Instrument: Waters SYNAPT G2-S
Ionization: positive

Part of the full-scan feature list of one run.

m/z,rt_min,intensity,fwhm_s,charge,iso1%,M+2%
264.121,2.74,1.2e3,23,-,-,-
230.137,2.74,1.1e3,19,-,-,-
179.104,2.76,1.4e3,30,-,-,-
608.376,2.76,1.2e3,34,-,-,-
422.465,2.76,1.1e3,37,-,-,-
186.062,2.77,2.4e3,10,-,-,-
689.189,2.77,1.6e3,32,-,-,-
363.367,2.77,1.2e3,26,-,-,-
340.154,2.79,1.4e3,71,-,-,-
276.091,2.84,4.0e3,28,-,-,-
331.118,2.86,1.9e3,18,-,-,-
342.012,2.86,1.2e3,7,-,-,-
318.132,2.86,1.1e3,20,-,-,-
293.102,2.89,1.3e3,30,-,-,-
129.101,2.93,2.5e3,16,-,-,-
506.271,2.93,1.2e3,23,-,-,-
360.083,2.93,1.1e3,25,-,-,-
228.102,2.95,2.2e3,36,-,-,-
349.134,2.95,1.6e3,16,-,-,-
823.746,2.95,1.5e3,63,-,-,-
212.125,2.95,1.5e3,21,-,-,-
429.161,2.95,1.2e3,19,-,-,-
399.244,3.01,1.5e3,53,-,-,-
150.026,3.03,1.4e3,16,-,-,-
170.126,3.04,4.6e3,15,-,-,-
837.227,3.04,1.3e3,13,-,-,-
111.090,3.06,4.5e3,16,-,-,-
155.127,3.09,1.5e3,11,-,-,-
252.168,3.16,1.7e3,11,-,-,-
301.182,3.20,1.4e3,15,-,-,-
799.235,3.21,4.6e3,12,1,74,70
370.201,3.21,1.3e3,17,-,-,-
422.188,3.31,4.7e3,33,-,-,-
394.240,3.31,1.5e3,32,-,-,-
822.739,3.35,1.2e3,24,-,-,-
423.190,3.36,1.7e3,25,-,-,-
276.087,3.40,1.8e3,24,-,-,-
334.130,3.45,1.3e3,23,-,-,-
243.130,3.50,2.7e3,23,-,-,-
135.078,3.50,2.6e3,28,-,-,-
